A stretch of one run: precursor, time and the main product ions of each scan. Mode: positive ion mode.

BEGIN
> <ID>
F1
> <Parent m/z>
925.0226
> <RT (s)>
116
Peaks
(321.9269, 5)
(565.9650, 6)
(677.9778, 8)
(789.9880, 12)
(922.0103, 100)
(923.0117, 28)
END

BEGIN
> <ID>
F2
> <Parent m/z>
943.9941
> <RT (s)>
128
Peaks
(341.3460, 25)
(386.4751, 26)
(395.4871, 23)
(402.9632, 16)
(455.0795, 15)
(480.9849, 22)
(507.5132, 20)
(604.8090, 18)
(714.6912, 15)
(755.7173, 14)
(816.6680, 14)
(835.0161, 17)
(850.1871, 23)
(943.9899, 100)
END

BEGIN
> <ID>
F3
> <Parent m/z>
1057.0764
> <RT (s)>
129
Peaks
(114.1032, 13)
(136.0756, 28)
(137.0774, 20)
(271.9645, 18)
(666.7429, 17)
(754.6016, 16)
(775.8252, 16)
(777.3393, 13)
(912.3454, 15)
(923.2227, 13)
(926.3578, 14)
(943.9868, 100)
(944.9897, 31)
(1039.9580, 15)
END

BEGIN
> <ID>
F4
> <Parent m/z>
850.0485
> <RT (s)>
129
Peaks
(153.9878, 22)
(155.9923, 24)
(236.9571, 21)
(238.1933, 21)
(247.0094, 22)
(286.0020, 21)
(411.9434, 22)
(523.9530, 22)
(563.9594, 31)
(675.9787, 30)
(694.0017, 26)
(807.9992, 100)
(808.9997, 37)
(850.0421, 25)
END

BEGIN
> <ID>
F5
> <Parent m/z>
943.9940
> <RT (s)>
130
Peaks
(203.0651, 19)
(261.0286, 25)
(304.8555, 19)
(351.3987, 18)
(447.3428, 25)
(453.1581, 18)
(453.9847, 19)
(540.6144, 21)
(739.6899, 18)
(878.0879, 18)
(881.9788, 26)
(897.6105, 19)
(915.4679, 19)
(943.9976, 100)
END

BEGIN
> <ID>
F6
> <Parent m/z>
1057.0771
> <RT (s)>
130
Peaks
(136.0354, 28)
(136.0721, 90)
(138.0765, 17)
(139.0793, 21)
(500.9835, 17)
(526.5193, 17)
(675.9684, 17)
(765.3718, 23)
(841.3947, 18)
(930.6150, 18)
(943.9830, 100)
(944.9787, 35)
(1037.8087, 18)
(1037.9370, 25)
END

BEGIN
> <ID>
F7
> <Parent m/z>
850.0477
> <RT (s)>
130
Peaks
(226.9516, 11)
(299.9271, 11)
(403.9569, 11)
(471.9355, 11)
(543.9682, 15)
(573.0212, 10)
(656.9630, 10)
(675.9732, 24)
(676.9985, 36)
(693.9903, 14)
(695.9849, 11)
(807.6607, 13)
(808.0014, 100)
(809.0022, 34)
END

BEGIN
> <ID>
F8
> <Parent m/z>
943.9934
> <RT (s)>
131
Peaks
(177.7893, 16)
(223.1032, 12)
(386.9838, 14)
(396.4731, 16)
(427.7397, 18)
(442.4773, 12)
(604.9312, 12)
(658.0858, 15)
(684.6584, 17)
(734.0441, 14)
(789.9963, 12)
(883.2086, 13)
(902.0284, 12)
(943.9907, 100)
END

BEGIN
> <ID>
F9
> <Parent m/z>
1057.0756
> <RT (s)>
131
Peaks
(132.1108, 20)
(135.0090, 18)
(136.0757, 60)
(137.0785, 15)
(154.9971, 16)
(463.3106, 15)
(478.3302, 13)
(485.8157, 15)
(790.0312, 16)
(821.0988, 13)
(864.3473, 14)
(900.5287, 12)
(943.9932, 100)
(944.9786, 36)
END

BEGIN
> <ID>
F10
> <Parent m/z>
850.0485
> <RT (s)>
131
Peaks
(93.0368, 22)
(166.0298, 18)
(177.8291, 19)
(232.9757, 21)
(317.1642, 18)
(328.9762, 23)
(541.9758, 27)
(563.9825, 29)
(655.9611, 37)
(675.9710, 22)
(807.9964, 100)
(808.0750, 18)
(808.9948, 45)
(810.0132, 18)
END

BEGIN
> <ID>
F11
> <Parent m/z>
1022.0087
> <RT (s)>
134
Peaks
(271.1479, 28)
(289.8961, 44)
(352.9152, 41)
(406.8761, 33)
(500.8857, 41)
(566.8304, 36)
(585.7357, 32)
(656.4175, 41)
(793.4254, 34)
(890.4756, 53)
(941.5702, 29)
(943.9588, 51)
(944.0048, 100)
(945.8745, 37)
END

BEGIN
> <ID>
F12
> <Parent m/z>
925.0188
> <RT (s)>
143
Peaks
(565.9569, 5)
(677.9808, 8)
(789.9952, 14)
(922.0109, 100)
(923.0118, 32)
END

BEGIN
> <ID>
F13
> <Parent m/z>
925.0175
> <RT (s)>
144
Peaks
(565.9599, 6)
(677.9768, 6)
(789.9915, 10)
(922.0070, 100)
(923.0109, 29)
END

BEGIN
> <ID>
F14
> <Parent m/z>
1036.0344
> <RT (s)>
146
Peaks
(115.0342, 20)
(444.7117, 37)
(503.2493, 14)
(526.5013, 51)
(553.8276, 11)
(703.3555, 40)
(725.3671, 22)
(750.8613, 32)
(789.9869, 29)
(922.0198, 30)
(943.9917, 100)
(944.9962, 40)
(1023.0192, 34)
(1034.0106, 36)
END

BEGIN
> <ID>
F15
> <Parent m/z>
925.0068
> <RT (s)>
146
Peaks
(453.9521, 4)
(565.9606, 5)
(566.9581, 4)
(677.9732, 10)
(678.9769, 4)
(789.9894, 15)
(922.0099, 100)
(923.0124, 30)
END

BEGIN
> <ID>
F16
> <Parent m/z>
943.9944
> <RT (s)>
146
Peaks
(240.9320, 13)
(302.7534, 21)
(348.9891, 15)
(433.9947, 15)
(499.0034, 19)
(507.4864, 16)
(638.7319, 14)
(678.0039, 16)
(698.7709, 17)
(811.7728, 16)
(829.9515, 14)
(903.0694, 13)
(935.2113, 15)
(943.9881, 100)
END

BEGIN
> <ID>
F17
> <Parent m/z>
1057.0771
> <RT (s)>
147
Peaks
(70.0331, 11)
(136.0724, 52)
(137.0961, 14)
(142.0430, 14)
(395.8514, 12)
(420.9343, 13)
(437.1849, 12)
(510.8592, 13)
(669.2688, 12)
(829.4183, 13)
(923.0718, 14)
(944.0002, 100)
(944.9719, 17)
(945.0157, 20)
END

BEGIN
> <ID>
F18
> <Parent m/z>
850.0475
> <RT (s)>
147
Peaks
(140.9587, 12)
(236.9786, 13)
(267.0050, 15)
(451.9414, 13)
(471.9575, 19)
(494.9436, 13)
(563.9495, 12)
(616.8853, 12)
(655.9741, 21)
(662.7047, 14)
(675.9772, 17)
(676.0309, 12)
(693.9757, 11)
(808.0035, 100)
END

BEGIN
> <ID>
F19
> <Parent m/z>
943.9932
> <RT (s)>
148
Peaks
(208.9324, 17)
(343.2349, 26)
(487.0272, 12)
(498.5097, 19)
(510.0360, 15)
(544.8616, 12)
(659.7410, 11)
(713.2232, 13)
(718.7137, 18)
(748.8008, 15)
(857.8353, 20)
(922.2853, 17)
(941.0568, 16)
(943.9832, 100)
END

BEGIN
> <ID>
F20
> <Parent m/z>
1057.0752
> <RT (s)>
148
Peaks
(136.0727, 52)
(137.0742, 30)
(139.0089, 11)
(196.1063, 10)
(532.4086, 11)
(775.7196, 10)
(922.0059, 14)
(943.7268, 13)
(943.9913, 100)
(944.1365, 12)
(944.9863, 25)
(945.8986, 12)
(975.9562, 11)
(1047.9639, 13)
END

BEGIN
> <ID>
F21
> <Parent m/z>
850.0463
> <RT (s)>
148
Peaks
(173.9884, 12)
(175.9893, 14)
(176.1425, 13)
(248.9211, 14)
(308.9698, 12)
(329.9841, 12)
(422.0086, 15)
(452.9251, 14)
(563.9670, 28)
(655.9531, 17)
(675.9567, 18)
(807.9993, 100)
(808.1019, 12)
(809.9998, 21)
END

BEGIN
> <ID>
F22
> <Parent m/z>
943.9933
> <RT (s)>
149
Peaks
(345.0551, 17)
(392.1612, 16)
(395.4869, 21)
(442.4814, 18)
(451.4902, 23)
(460.0562, 27)
(461.0257, 29)
(478.8526, 17)
(498.4740, 26)
(756.7295, 17)
(763.8912, 18)
(844.8214, 17)
(909.1376, 21)
(943.9914, 100)
END

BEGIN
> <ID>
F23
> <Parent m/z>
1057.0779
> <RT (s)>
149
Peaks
(107.9713, 27)
(134.9419, 18)
(134.9974, 16)
(136.0735, 30)
(140.9775, 18)
(541.9247, 15)
(610.0574, 15)
(642.6609, 15)
(817.8853, 23)
(819.3715, 16)
(943.9935, 100)
(944.9874, 27)
(946.0045, 18)
(1038.2766, 19)
END

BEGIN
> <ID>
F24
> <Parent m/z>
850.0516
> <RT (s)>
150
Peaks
(138.8282, 25)
(319.9468, 21)
(324.9203, 21)
(329.9406, 26)
(329.9660, 20)
(432.9336, 22)
(449.9564, 20)
(543.9556, 32)
(563.9680, 25)
(583.9881, 22)
(655.9480, 30)
(675.9713, 26)
(808.0081, 100)
(809.0041, 56)
END

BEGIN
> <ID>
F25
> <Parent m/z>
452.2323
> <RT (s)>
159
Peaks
(124.9808, 19)
(138.0925, 100)
(139.0931, 30)
(165.0992, 21)
(170.0612, 38)
(191.1193, 37)
(193.0593, 20)
(222.0807, 38)
(224.1019, 28)
(268.0680, 26)
(270.1328, 24)
(283.1481, 47)
(362.1728, 22)
(369.1183, 19)
END

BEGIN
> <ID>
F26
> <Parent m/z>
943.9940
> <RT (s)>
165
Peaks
(107.9694, 29)
(120.9838, 29)
(158.9696, 29)
(281.3327, 23)
(355.1997, 29)
(452.9339, 26)
(498.5012, 34)
(581.0776, 23)
(633.7269, 24)
(645.7076, 31)
(829.9918, 23)
(867.9386, 26)
(922.0684, 36)
(943.9990, 100)
END

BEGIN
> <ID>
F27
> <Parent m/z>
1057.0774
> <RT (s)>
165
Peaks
(101.0024, 28)
(136.0739, 73)
(265.0865, 20)
(299.1936, 30)
(469.0521, 22)
(593.5749, 31)
(703.8044, 23)
(804.7566, 20)
(806.6605, 22)
(943.9868, 100)
(944.0822, 23)
(944.9543, 38)
(948.8030, 22)
(948.9685, 22)
END

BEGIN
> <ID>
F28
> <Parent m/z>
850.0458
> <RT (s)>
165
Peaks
(173.9990, 14)
(175.9871, 12)
(283.8286, 14)
(299.9273, 13)
(319.9352, 13)
(368.0410, 14)
(471.9619, 12)
(523.9502, 19)
(650.7495, 14)
(655.9711, 13)
(675.9838, 14)
(695.9802, 12)
(807.9987, 100)
(809.0073, 37)
END

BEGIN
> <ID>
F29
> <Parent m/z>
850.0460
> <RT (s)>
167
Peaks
(175.9920, 20)
(283.1214, 22)
(359.2321, 22)
(359.9454, 21)
(451.9347, 24)
(543.9717, 26)
(551.6237, 20)
(566.0062, 22)
(585.0062, 20)
(646.2030, 21)
(675.9777, 35)
(807.9977, 100)
(809.0043, 36)
(809.9934, 22)
END

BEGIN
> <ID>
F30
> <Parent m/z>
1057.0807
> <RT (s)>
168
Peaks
(133.1170, 24)
(133.9818, 33)
(136.0722, 56)
(346.0393, 23)
(401.3267, 35)
(450.2478, 20)
(644.4736, 17)
(698.7126, 22)
(749.6179, 17)
(869.9091, 20)
(895.6140, 18)
(902.0164, 19)
(943.9957, 100)
(946.0516, 26)
END

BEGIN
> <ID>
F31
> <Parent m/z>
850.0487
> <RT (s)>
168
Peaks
(147.9696, 11)
(319.2269, 11)
(328.9581, 12)
(346.9766, 12)
(359.9301, 14)
(360.9390, 11)
(411.9328, 12)
(413.4986, 11)
(523.9603, 13)
(563.9653, 11)
(569.1354, 11)
(666.0542, 13)
(675.9753, 25)
(807.9946, 100)
END

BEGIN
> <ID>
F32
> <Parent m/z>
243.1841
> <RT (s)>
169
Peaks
(94.0400, 25)
(99.0516, 25)
(102.0917, 95)
(103.0997, 31)
(123.1160, 64)
(130.1622, 26)
(133.0504, 27)
(136.9376, 24)
(145.0472, 96)
(146.9690, 24)
(162.0330, 28)
(163.0116, 24)
(202.1055, 100)
(229.1276, 27)
END

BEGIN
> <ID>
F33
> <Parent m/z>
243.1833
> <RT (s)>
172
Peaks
(95.0895, 12)
(102.0922, 100)
(103.0945, 15)
(104.0933, 7)
(105.0710, 9)
(123.1164, 44)
(124.1188, 18)
(125.0075, 7)
(128.1075, 12)
(130.1644, 6)
(131.0652, 11)
(135.0390, 6)
(143.9708, 7)
(184.1713, 9)
END

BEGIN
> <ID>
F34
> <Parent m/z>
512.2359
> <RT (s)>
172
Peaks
(97.0708, 36)
(102.0351, 25)
(110.1023, 26)
(123.0973, 26)
(165.1015, 100)
(166.1068, 27)
(176.0462, 36)
(179.0069, 23)
(191.1200, 46)
(192.0499, 27)
(197.8158, 24)
(224.0951, 49)
(225.0932, 36)
(225.0998, 34)
END

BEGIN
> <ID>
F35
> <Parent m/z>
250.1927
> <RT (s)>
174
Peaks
(95.0849, 33)
(101.0284, 33)
(102.0934, 31)
(108.0521, 47)
(109.0508, 43)
(110.0954, 32)
(116.1061, 100)
(123.1194, 43)
(136.0708, 35)
(142.1332, 32)
(145.0502, 44)
(198.1855, 33)
(198.2303, 35)
(205.0953, 31)
END

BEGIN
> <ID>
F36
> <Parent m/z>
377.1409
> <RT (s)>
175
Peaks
(46.0331, 26)
(117.0495, 64)
(130.0564, 84)
(132.0469, 25)
(135.1062, 23)
(148.0750, 81)
(164.0611, 29)
(164.0905, 48)
(165.1011, 67)
(167.0639, 25)
(191.1177, 100)
(192.0474, 40)
(210.0272, 29)
(224.0980, 55)
END

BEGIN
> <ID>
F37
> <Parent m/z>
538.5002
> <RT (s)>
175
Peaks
(95.0306, 81)
(110.0933, 85)
(135.0646, 56)
(150.9699, 100)
(154.9650, 75)
(179.0309, 78)
(217.0800, 73)
(320.9149, 64)
(340.0641, 69)
(368.9579, 80)
(386.4675, 63)
(396.4853, 90)
(411.8372, 59)
(447.8653, 66)
END

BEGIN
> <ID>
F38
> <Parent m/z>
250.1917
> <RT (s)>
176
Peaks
(51.9340, 31)
(92.9045, 30)
(102.0884, 48)
(108.0469, 32)
(116.1074, 100)
(119.9157, 33)
(121.0539, 31)
(123.1280, 31)
(124.1168, 31)
(146.0729, 30)
(165.9325, 32)
(177.0604, 33)
(198.9279, 30)
(208.1335, 31)
END

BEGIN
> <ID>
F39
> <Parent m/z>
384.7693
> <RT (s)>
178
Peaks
(80.0927, 17)
(83.8788, 22)
(102.0936, 100)
(103.0933, 25)
(123.1173, 29)
(184.1777, 16)
(185.1649, 19)
(202.1090, 37)
(208.9699, 25)
(228.1255, 16)
(233.1520, 17)
(284.1925, 17)
(301.1901, 16)
(302.1969, 19)
END

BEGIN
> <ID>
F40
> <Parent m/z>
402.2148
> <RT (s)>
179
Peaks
(102.0873, 20)
(123.1179, 15)
(129.0112, 20)
(145.0503, 44)
(202.1118, 100)
(203.1048, 16)
(207.0981, 19)
(219.0549, 23)
(228.1224, 16)
(271.2198, 15)
(278.9905, 18)
(311.1110, 17)
(315.1153, 15)
(363.2340, 19)
END

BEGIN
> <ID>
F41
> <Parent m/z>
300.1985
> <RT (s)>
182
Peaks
(99.0444, 26)
(102.0913, 40)
(115.0384, 59)
(143.1009, 34)
(144.0608, 29)
(145.0533, 72)
(159.0658, 44)
(202.1089, 100)
(210.0905, 25)
(210.1454, 27)
(216.1249, 38)
(227.1344, 23)
(242.1537, 27)
(251.1209, 23)
END

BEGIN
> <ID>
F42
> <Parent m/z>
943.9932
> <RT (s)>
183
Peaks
(132.9816, 23)
(203.0680, 28)
(329.2506, 24)
(331.0697, 28)
(395.4778, 50)
(424.0391, 31)
(433.4888, 24)
(480.4861, 35)
(498.4969, 30)
(519.0019, 30)
(548.9157, 25)
(594.7971, 27)
(663.9346, 30)
(943.9888, 100)
END

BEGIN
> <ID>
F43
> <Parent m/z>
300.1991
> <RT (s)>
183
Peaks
(99.0452, 62)
(101.0224, 35)
(116.0439, 35)
(123.9505, 37)
(124.1190, 49)
(143.0962, 38)
(145.0478, 100)
(162.0761, 41)
(166.1607, 33)
(170.0845, 47)
(185.0809, 34)
(203.1162, 39)
(214.1166, 35)
(216.1268, 65)
END

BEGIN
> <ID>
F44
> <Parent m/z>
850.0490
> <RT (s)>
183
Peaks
(137.0727, 14)
(208.9813, 15)
(236.9754, 14)
(431.9445, 26)
(440.9923, 17)
(471.8967, 14)
(522.0124, 13)
(523.9706, 21)
(549.2328, 14)
(635.9731, 14)
(655.8871, 16)
(675.9661, 13)
(808.0010, 100)
(808.9821, 18)
END

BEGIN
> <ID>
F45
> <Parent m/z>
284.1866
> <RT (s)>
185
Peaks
(97.8863, 21)
(99.0496, 20)
(101.1223, 21)
(123.1141, 53)
(140.1493, 18)
(145.0487, 83)
(146.0511, 18)
(147.0583, 24)
(162.0710, 21)
(176.9464, 21)
(202.1060, 100)
(203.1072, 27)
(217.0564, 22)
(229.1276, 21)
END

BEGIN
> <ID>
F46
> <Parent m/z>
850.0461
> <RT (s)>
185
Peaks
(139.9938, 18)
(166.1709, 22)
(194.0104, 18)
(202.1048, 18)
(227.9243, 20)
(285.1857, 21)
(431.9362, 20)
(471.9355, 21)
(471.9658, 19)
(523.9403, 19)
(554.9333, 18)
(675.9745, 47)
(808.0058, 100)
(809.0165, 62)
END

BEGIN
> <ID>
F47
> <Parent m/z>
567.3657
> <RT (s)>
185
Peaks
(88.9082, 19)
(111.1015, 19)
(123.1148, 16)
(138.0882, 17)
(145.0461, 16)
(202.1092, 100)
(203.1109, 27)
(242.9038, 19)
(248.0552, 20)
(388.8380, 20)
(445.2741, 18)
(450.9619, 18)
(485.2872, 62)
(567.3583, 53)
END

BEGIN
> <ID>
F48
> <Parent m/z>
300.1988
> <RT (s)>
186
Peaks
(99.0468, 35)
(102.0926, 65)
(114.9275, 20)
(115.0420, 36)
(123.1177, 55)
(126.0561, 21)
(128.1086, 34)
(138.1273, 66)
(145.0513, 69)
(159.0693, 50)
(184.0984, 20)
(202.1056, 100)
(203.1191, 21)
(216.1303, 40)
END

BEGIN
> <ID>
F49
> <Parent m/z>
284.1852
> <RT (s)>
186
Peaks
(99.0448, 29)
(101.0243, 19)
(121.0992, 22)
(122.0830, 26)
(123.1178, 58)
(126.0154, 23)
(126.0601, 21)
(127.0406, 22)
(138.0673, 22)
(143.0958, 25)
(145.0486, 100)
(202.1057, 43)
(228.1256, 19)
(245.1611, 19)
END

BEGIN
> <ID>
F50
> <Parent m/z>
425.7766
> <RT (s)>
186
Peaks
(95.0907, 22)
(123.1151, 44)
(126.0554, 23)
(145.0472, 24)
(152.8981, 24)
(162.0743, 24)
(184.1362, 29)
(201.0621, 26)
(202.1075, 100)
(245.1535, 39)
(284.1769, 23)
(285.1852, 68)
(324.2049, 22)
(350.2096, 24)
END

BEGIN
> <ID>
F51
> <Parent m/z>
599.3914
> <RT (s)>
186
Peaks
(81.8766, 37)
(102.0935, 54)
(104.0026, 28)
(115.0384, 30)
(123.1217, 31)
(202.1035, 32)
(262.0684, 27)
(284.1840, 28)
(297.0629, 33)
(298.1980, 27)
(411.2839, 32)
(419.0946, 31)
(567.3445, 28)
(599.3828, 100)
END

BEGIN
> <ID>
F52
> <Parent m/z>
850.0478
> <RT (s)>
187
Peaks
(123.1100, 14)
(137.0750, 16)
(202.1075, 28)
(284.1873, 24)
(325.2327, 18)
(391.9171, 15)
(432.0232, 16)
(432.9297, 19)
(514.1663, 15)
(675.9771, 37)
(807.9996, 100)
(808.9778, 31)
(808.9998, 16)
(809.0128, 26)
END

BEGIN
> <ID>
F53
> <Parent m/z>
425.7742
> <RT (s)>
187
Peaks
(124.1256, 25)
(166.1592, 27)
(184.1317, 29)
(197.1361, 26)
(202.1071, 100)
(203.1275, 31)
(228.1212, 27)
(243.1365, 26)
(244.1555, 25)
(256.8173, 33)
(284.6859, 46)
(285.1877, 32)
(313.1928, 28)
(324.2164, 39)
END

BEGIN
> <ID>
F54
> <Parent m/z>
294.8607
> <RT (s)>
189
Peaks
(52.0445, 33)
(99.0444, 32)
(101.0229, 41)
(102.0930, 47)
(116.9677, 29)
(123.1199, 67)
(128.1065, 32)
(145.0493, 100)
(159.0638, 50)
(170.0965, 45)
(184.1081, 70)
(202.1074, 94)
(216.1210, 51)
(245.1517, 41)
END

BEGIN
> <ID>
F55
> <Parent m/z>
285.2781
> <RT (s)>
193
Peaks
(108.0625, 27)
(110.0933, 25)
(115.0641, 25)
(125.0045, 38)
(126.0115, 100)
(127.0232, 37)
(145.0715, 26)
(170.0599, 36)
(202.1304, 27)
(217.0888, 28)
(220.0468, 32)
(251.0800, 26)
(254.0723, 27)
(276.0962, 26)
END

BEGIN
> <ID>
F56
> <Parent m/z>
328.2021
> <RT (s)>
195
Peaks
(99.0456, 23)
(104.9568, 24)
(114.0713, 28)
(123.1156, 47)
(143.0913, 35)
(159.0665, 58)
(202.1095, 100)
(203.1096, 53)
(205.0981, 32)
(209.9002, 33)
(216.1267, 50)
(216.9656, 24)
(228.1165, 25)
(245.1642, 24)
END

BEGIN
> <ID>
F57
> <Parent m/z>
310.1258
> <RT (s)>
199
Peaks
(101.0332, 24)
(115.0402, 43)
(120.0601, 100)
(122.0546, 55)
(123.1184, 51)
(142.0265, 20)
(145.0517, 54)
(148.0771, 20)
(159.0661, 33)
(197.0301, 21)
(216.1227, 63)
(223.0569, 27)
(224.0658, 26)
(286.1637, 23)
END

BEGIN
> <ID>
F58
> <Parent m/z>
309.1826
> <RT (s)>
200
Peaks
(99.0474, 22)
(103.0448, 29)
(115.0392, 21)
(120.0573, 100)
(121.0639, 24)
(122.0553, 52)
(123.1173, 30)
(145.0504, 31)
(146.0552, 34)
(159.0620, 32)
(165.0671, 31)
(202.1091, 39)
(216.1212, 72)
(295.3469, 24)
END

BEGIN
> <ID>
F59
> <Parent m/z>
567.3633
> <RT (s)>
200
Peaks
(115.9604, 52)
(120.0596, 47)
(123.1202, 58)
(166.1551, 52)
(202.1106, 44)
(228.0655, 48)
(228.1347, 54)
(240.2159, 46)
(284.1913, 88)
(285.1817, 100)
(286.1974, 45)
(341.1587, 46)
(485.2901, 74)
(567.3676, 52)
END

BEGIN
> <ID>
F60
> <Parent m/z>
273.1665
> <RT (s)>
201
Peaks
(112.0082, 26)
(143.9924, 28)
(172.1218, 27)
(179.1055, 27)
(182.0985, 29)
(183.1071, 48)
(185.1190, 44)
(186.1303, 26)
(196.1176, 28)
(198.1289, 96)
(199.1272, 26)
(209.0563, 26)
(226.1601, 100)
(271.1755, 73)
END

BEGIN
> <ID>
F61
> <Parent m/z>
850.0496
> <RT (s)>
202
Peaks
(92.0336, 16)
(175.9921, 43)
(234.9607, 16)
(243.1242, 15)
(342.9365, 18)
(365.9857, 17)
(496.8138, 18)
(625.0288, 17)
(676.0153, 16)
(676.9828, 16)
(695.9963, 16)
(807.4122, 19)
(808.0030, 100)
(809.0020, 18)
END

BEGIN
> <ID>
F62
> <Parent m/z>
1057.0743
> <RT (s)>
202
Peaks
(132.9885, 35)
(135.0113, 34)
(136.0761, 100)
(271.0463, 33)
(396.9371, 32)
(509.9868, 41)
(664.2169, 32)
(707.7487, 36)
(718.2286, 33)
(914.7699, 36)
(943.9763, 67)
(944.0477, 32)
(944.9734, 34)
(945.0068, 32)
END

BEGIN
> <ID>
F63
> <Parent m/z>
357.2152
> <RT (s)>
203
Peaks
(84.8678, 24)
(123.1165, 53)
(126.0578, 25)
(128.0657, 31)
(143.0942, 47)
(145.0524, 37)
(159.0651, 58)
(202.1073, 100)
(216.0431, 26)
(216.1267, 57)
(217.1263, 32)
(222.0936, 24)
(251.9384, 25)
(305.9755, 24)
END

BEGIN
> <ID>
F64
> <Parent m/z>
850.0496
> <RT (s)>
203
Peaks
(158.9670, 21)
(193.9966, 15)
(239.0880, 16)
(328.9690, 16)
(329.0376, 18)
(451.9515, 16)
(564.9601, 18)
(584.9699, 22)
(593.0461, 19)
(616.5984, 18)
(676.9926, 19)
(807.9980, 100)
(809.0184, 30)
(810.0217, 16)
END

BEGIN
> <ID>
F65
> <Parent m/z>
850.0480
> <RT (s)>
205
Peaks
(165.9427, 15)
(205.9599, 13)
(256.9610, 12)
(289.0630, 15)
(323.2115, 14)
(341.9053, 13)
(455.7762, 15)
(471.9574, 12)
(497.9280, 13)
(543.9615, 12)
(675.9952, 26)
(808.0002, 100)
(808.9836, 17)
(808.9979, 27)
END

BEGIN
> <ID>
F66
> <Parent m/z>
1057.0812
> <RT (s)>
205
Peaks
(136.0763, 23)
(167.0316, 25)
(239.0881, 25)
(241.0679, 25)
(469.6859, 33)
(513.7693, 21)
(606.0874, 28)
(619.6863, 22)
(714.9787, 29)
(943.9734, 100)
(944.0759, 30)
(944.9445, 26)
(944.9991, 22)
(1012.9986, 23)
END

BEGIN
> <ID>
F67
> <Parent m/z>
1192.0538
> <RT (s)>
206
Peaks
(271.0526, 100)
(272.0532, 32)
(273.0512, 11)
(273.0949, 5)
(289.0631, 7)
(341.0154, 6)
(546.8430, 5)
(596.9644, 5)
(650.8968, 6)
(661.1277, 5)
(745.5046, 6)
(861.6059, 5)
(943.9966, 8)
(972.1865, 5)
END

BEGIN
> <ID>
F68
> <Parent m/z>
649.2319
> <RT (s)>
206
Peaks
(133.0804, 14)
(160.0630, 11)
(198.0959, 12)
(278.0242, 14)
(344.0136, 14)
(351.1042, 11)
(356.0826, 100)
(357.0819, 44)
(358.0799, 66)
(359.0855, 27)
(366.0886, 11)
(374.0908, 14)
(475.1322, 11)
(649.2324, 49)
END

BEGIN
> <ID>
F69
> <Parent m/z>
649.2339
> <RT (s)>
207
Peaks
(271.0573, 5)
(279.2633, 7)
(284.1370, 5)
(290.0113, 5)
(301.0350, 5)
(315.0545, 5)
(329.0718, 7)
(356.0847, 100)
(357.0847, 20)
(358.0782, 48)
(359.0786, 10)
(388.9676, 6)
(630.5691, 5)
(649.2347, 22)
END

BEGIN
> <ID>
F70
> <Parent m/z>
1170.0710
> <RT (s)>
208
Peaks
(175.9868, 7)
(271.0487, 15)
(361.1396, 8)
(430.9236, 7)
(485.9782, 8)
(561.7857, 8)
(650.9625, 9)
(657.9635, 8)
(677.9734, 8)
(767.4328, 7)
(922.0087, 100)
(923.0080, 25)
(924.0125, 8)
(924.9834, 10)
END

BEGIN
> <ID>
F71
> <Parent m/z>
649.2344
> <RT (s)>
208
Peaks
(164.0458, 5)
(234.7472, 7)
(277.0294, 6)
(278.0219, 8)
(294.0724, 7)
(302.0602, 8)
(304.0581, 7)
(355.0084, 8)
(356.0837, 100)
(357.0862, 22)
(358.0814, 61)
(388.0713, 6)
(489.1601, 6)
(649.2292, 29)
END

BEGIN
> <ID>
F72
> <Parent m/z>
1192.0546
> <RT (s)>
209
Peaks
(169.1760, 7)
(250.1788, 8)
(271.0530, 100)
(272.0545, 19)
(273.0446, 13)
(276.0829, 7)
(289.0576, 13)
(291.0528, 7)
(342.9623, 7)
(575.3918, 9)
(668.5533, 8)
(701.8046, 7)
(768.7568, 10)
(986.7242, 7)
END

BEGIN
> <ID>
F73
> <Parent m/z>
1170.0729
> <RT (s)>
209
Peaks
(271.0511, 15)
(272.0532, 15)
(290.0825, 18)
(310.9989, 13)
(355.0497, 16)
(609.6155, 16)
(679.9383, 13)
(738.7325, 13)
(743.1696, 14)
(780.2000, 20)
(825.1364, 14)
(922.0068, 100)
(922.9870, 30)
(923.0347, 42)
END

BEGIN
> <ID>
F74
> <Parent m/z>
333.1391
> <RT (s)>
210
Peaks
(93.0733, 44)
(110.0515, 57)
(120.0574, 100)
(130.9969, 47)
(136.1123, 54)
(144.0452, 48)
(159.0649, 67)
(170.1014, 53)
(172.0898, 54)
(185.1135, 53)
(209.0418, 54)
(218.9578, 49)
(265.9393, 48)
(331.2364, 48)
END

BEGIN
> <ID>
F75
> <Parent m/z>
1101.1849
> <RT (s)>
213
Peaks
(54.0463, 5)
(97.8588, 5)
(107.0868, 5)
(163.1494, 74)
(164.1512, 38)
(179.7933, 5)
(180.1757, 100)
(182.1790, 7)
(185.1243, 5)
(538.8483, 6)
(617.4389, 6)
(903.9904, 5)
(922.1405, 5)
(1004.1556, 5)
END

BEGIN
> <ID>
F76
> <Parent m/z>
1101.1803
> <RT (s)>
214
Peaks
(107.0845, 5)
(163.1483, 69)
(164.1526, 10)
(180.1750, 100)
(181.1774, 28)
(182.1864, 5)
END

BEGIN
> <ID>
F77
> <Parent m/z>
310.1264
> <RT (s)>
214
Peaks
(96.0784, 44)
(127.0610, 47)
(139.0207, 40)
(179.0856, 54)
(180.1752, 47)
(184.0388, 58)
(197.0414, 41)
(207.0839, 39)
(213.0311, 100)
(220.0371, 47)
(221.0361, 59)
(233.0305, 40)
(237.0920, 41)
(264.0828, 40)
END

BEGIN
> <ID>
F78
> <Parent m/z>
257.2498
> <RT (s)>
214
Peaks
(52.0015, 9)
(105.0699, 9)
(107.0870, 30)
(109.0267, 10)
(133.0023, 9)
(142.0857, 9)
(162.1927, 9)
(163.1487, 100)
(164.1543, 11)
(179.9936, 10)
(180.1745, 21)
(181.1811, 12)
(185.1181, 14)
(224.1420, 9)
END

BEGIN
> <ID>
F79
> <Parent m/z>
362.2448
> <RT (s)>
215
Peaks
(95.0888, 17)
(107.0813, 18)
(115.0427, 14)
(122.0501, 17)
(143.0958, 17)
(149.0271, 37)
(163.1480, 100)
(164.1518, 33)
(165.1475, 15)
(180.1735, 25)
(181.1811, 16)
(185.9784, 16)
(202.1072, 20)
(212.0540, 19)
END

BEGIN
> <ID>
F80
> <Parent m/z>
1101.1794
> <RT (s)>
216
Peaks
(126.1652, 25)
(134.9998, 27)
(161.0264, 25)
(163.1520, 100)
(164.1513, 33)
(179.0735, 30)
(180.1718, 64)
(181.1893, 34)
(182.1280, 24)
(241.0711, 55)
(379.8368, 32)
(560.7391, 24)
(816.7366, 27)
(949.1953, 27)
END

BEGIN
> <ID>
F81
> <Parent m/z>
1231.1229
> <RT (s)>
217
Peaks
(95.9836, 4)
(96.0792, 6)
(310.1277, 100)
(311.1305, 20)
(312.1194, 10)
(1229.0330, 5)
END

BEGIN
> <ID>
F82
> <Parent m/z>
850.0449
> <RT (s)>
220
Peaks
(227.0177, 11)
(248.9243, 11)
(276.9831, 13)
(287.9914, 11)
(357.9620, 14)
(429.1695, 11)
(451.9630, 12)
(502.9636, 12)
(539.3243, 14)
(563.9611, 11)
(578.2742, 12)
(675.9818, 19)
(807.3217, 13)
(808.0007, 100)
END

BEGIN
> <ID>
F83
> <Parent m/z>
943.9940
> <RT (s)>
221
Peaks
(236.1673, 20)
(311.1602, 25)
(332.1171, 17)
(338.8794, 20)
(398.2585, 17)
(488.7682, 20)
(544.1094, 17)
(584.9410, 21)
(673.0067, 22)
(678.9749, 17)
(789.9755, 18)
(888.8309, 19)
(903.0272, 20)
(943.9916, 100)
END

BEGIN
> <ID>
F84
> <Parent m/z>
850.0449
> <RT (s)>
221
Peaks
(149.9542, 14)
(175.9867, 14)
(236.9540, 15)
(313.3760, 16)
(451.9577, 14)
(475.9348, 12)
(523.9601, 12)
(543.9539, 32)
(551.3385, 14)
(563.9783, 16)
(695.9902, 14)
(808.0011, 100)
(808.0914, 13)
(808.9913, 15)
END

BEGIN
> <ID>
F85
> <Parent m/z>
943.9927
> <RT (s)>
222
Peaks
(134.9974, 26)
(231.0658, 27)
(432.9792, 35)
(451.4988, 35)
(452.0022, 35)
(489.4944, 31)
(534.2288, 25)
(607.3420, 25)
(635.7723, 32)
(648.8212, 33)
(663.7448, 31)
(749.9667, 29)
(758.0716, 27)
(944.0041, 100)
END

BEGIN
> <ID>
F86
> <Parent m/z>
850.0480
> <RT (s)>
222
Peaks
(215.9728, 12)
(236.9601, 14)
(319.9302, 11)
(490.0362, 15)
(527.9725, 14)
(547.3546, 13)
(572.5878, 13)
(583.9594, 11)
(675.9861, 32)
(806.9255, 11)
(807.9979, 100)
(808.1179, 13)
(809.9644, 14)
(810.0175, 11)
END

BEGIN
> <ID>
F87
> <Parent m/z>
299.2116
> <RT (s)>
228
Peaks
(114.1393, 23)
(136.0934, 31)
(147.9503, 19)
(161.0793, 22)
(172.0799, 20)
(177.1027, 19)
(182.1065, 19)
(184.1146, 30)
(185.1208, 100)
(196.1060, 19)
(198.1294, 20)
(199.9405, 19)
(228.0504, 19)
(299.2090, 32)
END

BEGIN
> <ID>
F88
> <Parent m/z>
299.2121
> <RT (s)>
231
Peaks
(143.0980, 37)
(166.8771, 33)
(172.8638, 32)
(178.1237, 32)
(184.1122, 33)
(185.1243, 58)
(197.1163, 41)
(198.1295, 45)
(202.1084, 36)
(209.1221, 29)
(212.1377, 64)
(239.1617, 29)
(241.0547, 28)
(299.2119, 100)
END

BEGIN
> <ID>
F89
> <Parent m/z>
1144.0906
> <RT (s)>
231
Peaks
(107.9630, 19)
(161.0211, 19)
(223.0966, 100)
(224.0984, 42)
(232.0984, 18)
(352.1972, 21)
(415.3864, 23)
(490.8424, 22)
(620.8355, 19)
(733.1594, 18)
(920.9009, 19)
(923.7115, 19)
(940.0428, 23)
(943.9783, 56)
END

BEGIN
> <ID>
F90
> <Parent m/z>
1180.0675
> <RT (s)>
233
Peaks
(158.9594, 13)
(197.0607, 12)
(217.0711, 13)
(259.0571, 100)
(259.1084, 16)
(261.0576, 11)
(456.8219, 12)
(522.8085, 17)
(839.6176, 11)
(912.7601, 12)
(918.3307, 13)
(944.0012, 44)
(946.0089, 12)
(954.6108, 12)
END

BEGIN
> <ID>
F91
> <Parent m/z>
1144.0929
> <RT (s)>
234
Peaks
(126.0243, 11)
(192.8755, 10)
(223.0954, 100)
(224.1000, 19)
(225.1144, 13)
(251.1650, 10)
(294.1815, 14)
(505.1664, 12)
(563.8017, 10)
(617.0778, 14)
(820.5116, 12)
(828.5240, 15)
(858.3602, 13)
(943.9829, 16)
END

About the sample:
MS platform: maXis
Study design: A library of known pharmacologically active compounds was pooled by plate row and analysed by LC-MS/MS to build reference spectra for a spectral library. Each run holds a pool of compounds from one library stock plate, with no biological comparison.
Run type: standard
Dose: 10 µM
Extract: methanol
Study: NIH Pharmacologically Active Library
